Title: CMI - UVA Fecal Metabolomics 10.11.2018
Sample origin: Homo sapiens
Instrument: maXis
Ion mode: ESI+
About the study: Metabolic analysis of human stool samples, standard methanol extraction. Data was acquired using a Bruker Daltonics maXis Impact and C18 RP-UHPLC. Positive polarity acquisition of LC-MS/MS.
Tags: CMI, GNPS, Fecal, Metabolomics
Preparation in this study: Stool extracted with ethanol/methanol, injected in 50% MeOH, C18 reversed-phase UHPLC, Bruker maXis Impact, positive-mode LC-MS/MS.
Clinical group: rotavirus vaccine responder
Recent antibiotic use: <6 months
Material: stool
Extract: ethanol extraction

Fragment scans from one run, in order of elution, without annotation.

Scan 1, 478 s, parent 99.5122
78.9977   147
88.0035   737
89.0023   174
90.0433   66
97.0093   999
98.0054   77

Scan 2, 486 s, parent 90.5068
85.5228   162
88.0039   999
88.5046   137

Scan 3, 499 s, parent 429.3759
81.0692   112
97.0649   35
121.0658   41
121.1063   41
123.0788   32
133.1068   79
145.0998   68
159.1177   49
161.9676   75
175.1144   33
189.0846   39
201.1668   35
207.2083   38
209.0893   45
229.1962   37
236.9296   34
253.2235   39
297.2596   33
384.3385   33
411.3661   83
427.3111   50
429.3718   999

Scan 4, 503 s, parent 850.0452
108.0829   59
123.1163   52
175.9873   127
225.9322   59
226.9108   48
227.9250   78
228.9130   57
229.0782   55
247.9326   48
278.0091   57
299.9285   82
337.1065   117
348.7079   53
372.1916   54
505.3681   54
583.4004   54
675.9737   122
714.3721   59
808.0029   999
809.0007   207
847.3263   48
850.0472   88

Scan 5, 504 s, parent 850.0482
153.9877   60
166.0237   59
175.1272   63
212.9178   66
227.9255   60
228.9097   81
243.9449   66
245.9405   114
247.9259   66
258.9627   62
291.9374   60
338.1166   90
341.8409   69
360.3381   67
513.0324   63
544.9682   72
604.5208   66
668.3490   66
675.9807   132
691.5569   59
808.0004   999
808.9977   151

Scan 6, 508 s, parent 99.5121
79.0005   170
88.0058   225
97.0096   999
98.0045   384

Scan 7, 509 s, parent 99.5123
78.9982   502
79.9966   241
88.0032   855
89.0047   280
96.0080   90
97.0096   999

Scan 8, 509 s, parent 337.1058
83.0868   32
97.0617   29
99.0742   34
101.0625   39
111.0626   31
111.1238   52
114.9551   30
117.9583   31
156.9871   35
160.1121   30
163.1483   44
169.0143   28
171.1023   33
172.1405   34
203.0071   39
203.0263   40
239.0585   32
263.0960   40
264.0858   30
306.9182   31
321.3189   46
337.1072   999

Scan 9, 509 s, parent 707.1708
119.0196   45
177.1138   59
197.0732   56
215.0255   43
223.0594   42
226.0458   60
227.0393   68
227.1789   48
269.0001   42
285.0155   44
298.0876   83
300.0641   87
356.0725   83
359.0282   57
370.0867   42
371.1025   61
372.1081   47
429.0911   43
430.0999   67
447.1248   115
705.5596   210
707.1680   999

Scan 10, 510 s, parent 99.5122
78.9997   134
84.9446   75
88.0047   558
89.0036   269
96.9818   178
97.0095   999
97.1155   49
98.0037   274

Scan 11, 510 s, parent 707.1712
149.0466   73
184.0781   86
190.9055   80
223.0620   151
225.0471   101
283.0292   100
287.0132   104
300.0632   81
301.0702   69
333.0845   80
340.1677   72
355.0735   104
357.0765   154
360.0014   81
365.1364   122
371.1052   143
412.9833   72
431.0853   100
705.4291   78
705.4933   101
705.5629   330
707.1663   999

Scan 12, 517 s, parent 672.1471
81.0307   330
87.0424   223
99.0822   398
108.0848   562
115.0732   196
117.0909   999
137.1099   173
159.1394   114
166.1270   231
175.1341   342
186.1298   140
206.1424   99
215.1431   120
215.8202   110
233.1740   144
253.1922   118
291.2183   107
369.3497   284
389.2569   127
447.2950   154
563.3832   174
621.4227   128

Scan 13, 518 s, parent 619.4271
122.9755   81
131.0014   104
140.9839   71
147.1174   76
154.9652   74
189.0055   113
209.0117   74
229.9232   109
245.9411   139
246.9190   131
247.9300   79
290.9296   103
291.9379   87
331.9508   128
337.1671   999
338.1715   253
339.1627   193
341.1827   76
371.9817   86
602.5901   92
616.5905   88
617.4671   92

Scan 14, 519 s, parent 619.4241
109.0998   97
112.9844   102
137.1329   98
147.1186   167
170.9981   93
185.0091   113
185.1396   90
189.0042   132
199.0051   164
201.0193   111
227.9268   157
245.9428   114
248.9798   127
263.2372   128
264.2737   127
284.8210   95
337.1677   999
338.1725   318
339.1630   491
395.2602   88
617.4736   93
619.4302   93

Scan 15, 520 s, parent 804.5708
81.0301   324
87.0430   232
99.0799   274
117.0910   778
157.1070   243
159.1392   190
175.1340   689
184.0719   215
186.1230   999
255.1592   274
273.1839   334
331.2034   204
389.2562   517
447.3029   471
487.3345   186
505.3352   556
545.3628   257
621.4263   707
679.4652   390
698.7430   186
737.4963   257
804.5828   200

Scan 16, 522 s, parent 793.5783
79.0610   156
87.0438   274
97.0603   120
99.0819   271
108.0867   501
115.0731   378
117.0921   999
118.0937   138
133.1066   136
137.1056   658
157.1200   256
159.1409   130
166.1268   209
168.0362   149
173.1216   164
175.1357   538
176.1369   164
209.0771   133
233.1741   337
262.1905   125
438.2872   125
483.3631   198

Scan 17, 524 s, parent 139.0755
78.9299   79
97.0765   87
98.0671   52
98.0959   136
98.9581   52
115.9653   45
116.9722   178
118.9662   198
125.9615   87
125.9749   96
132.9602   54
139.0774   999

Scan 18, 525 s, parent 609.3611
85.0989   60
97.0644   83
111.0816   66
121.0233   52
133.1030   54
137.1287   56
148.0293   77
193.0847   59
199.0639   82
209.0112   66
243.1175   52
262.2539   134
269.1350   57
275.1385   52
286.1794   73
311.2912   86
318.1912   77
355.2590   170
565.1398   63
605.9646   66
607.4589   88
609.3642   999

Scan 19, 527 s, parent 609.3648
95.0848   38
99.0466   40
109.0626   40
111.0422   58
121.1007   64
141.0508   42
145.1004   39
162.9074   51
167.0127   45
190.9029   41
235.0753   49
243.1253   38
262.1954   40
262.2539   71
284.8179   38
293.1461   47
338.2618   43
363.0207   44
422.2184   43
491.2483   40
606.4545   80
609.3611   999

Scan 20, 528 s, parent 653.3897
87.0444   60
118.0819   63
140.9877   58
149.1312   122
157.0180   81
167.1459   76
191.1816   69
212.8983   56
215.0260   58
221.0836   71
283.1354   61
299.0519   68
337.1146   600
337.1669   268
338.1082   56
391.1104   65
395.3479   56
411.3661   101
446.8328   101
627.2620   74
637.6392   69
653.3939   999

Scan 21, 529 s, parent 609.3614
93.0703   41
99.0446   37
111.0080   44
111.0334   41
155.0673   38
159.1235   53
169.0886   49
179.1394   39
193.0415   38
197.0432   46
215.1277   45
221.0457   45
252.8411   38
261.1077   49
263.2255   39
265.2577   42
311.3026   42
313.1160   48
391.2582   75
607.4250   46
607.4754   54
609.3617   999

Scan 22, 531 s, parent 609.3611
83.0846   43
85.1014   36
109.0995   33
111.1202   36
115.9637   38
125.1309   32
155.0342   65
155.0732   35
156.0345   35
252.9775   34
269.0219   37
299.2773   35
329.3467   54
330.2114   44
337.1053   55
377.1594   34
378.7552   36
409.1427   45
574.6079   39
606.2873   36
607.4717   36
609.3629   999

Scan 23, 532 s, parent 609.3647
115.9620   48
123.1178   41
155.0728   43
173.1344   39
195.0968   41
197.0761   38
240.0582   41
243.1297   55
245.2278   38
287.0923   69
290.0993   38
315.1812   50
326.1349   42
327.2300   61
403.1944   58
410.9814   51
607.2841   62
607.4175   59
607.4496   65
607.5323   47
607.5667   39
609.3602   999

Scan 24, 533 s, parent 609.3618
76.9317   53
82.9450   65
95.0835   57
97.1026   64
102.0643   78
145.1028   62
169.0520   86
195.1460   65
209.1611   83
221.0906   53
231.1453   80
233.1224   69
243.0865   83
253.1175   53
297.2384   72
310.3189   64
311.1440   67
419.0018   56
538.2870   57
564.3607   78
607.4701   67
609.3597   999

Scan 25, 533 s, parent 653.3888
80.9469   54
87.0426   49
90.0516   49
102.0569   55
112.9882   51
119.0890   85
131.0816   72
147.1632   58
151.1493   50
181.0885   72
187.0513   54
201.0084   64
218.0387   51
243.0768   77
307.2553   50
337.1060   566
337.1654   117
338.1108   98
355.2683   53
467.2621   56
651.5051   58
653.3897   999

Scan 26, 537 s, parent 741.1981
147.0650   227
149.0451   478
167.0555   508
207.0294   174
221.0807   196
225.0444   232
227.0170   159
239.0936   221
281.0519   151
285.0086   179
299.0627   999
300.0602   325
324.9835   185
326.9649   355
344.9783   191
355.0735   249
359.0319   172
429.0889   200
430.0929   151
724.5718   151
737.5836   300
738.6017   255

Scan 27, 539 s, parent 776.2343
167.0632   234
192.9802   230
207.0305   409
223.0698   564
225.0425   820
227.0484   237
239.0979   227
250.9712   266
265.0199   457
268.0020   266
268.9836   224
285.0132   289
299.0570   555
300.0598   276
301.0569   253
355.0704   454
359.0301   354
371.1026   999
372.1024   276
429.0898   529
445.1207   539
693.9910   441

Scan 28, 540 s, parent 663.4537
83.0853   84
147.1152   68
209.1194   58
225.0354   67
233.0353   80
251.0495   212
307.1120   184
327.0768   999
349.1695   58
383.1411   397
384.1438   165
439.2004   640
440.2063   230
495.2636   449
496.2687   168
551.3243   378
552.3344   160
607.3959   775
608.4026   332
609.4100   125
661.5391   746
663.4583   634

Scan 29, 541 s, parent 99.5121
78.9992   87
83.9938   111
84.9440   122
88.0035   999
97.0100   366
97.9545   107
98.0101   111

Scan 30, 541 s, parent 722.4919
147.1188   113
251.0463   158
327.0808   261
383.1431   443
384.1475   59
411.3650   63
439.2017   461
440.2118   181
495.2649   905
496.2727   439
497.2730   141
551.3279   171
552.3375   134
607.3908   225
607.4747   64
608.3984   136
609.3885   56
663.4550   999
664.4543   412
665.4611   110
685.4370   131
686.4417   107
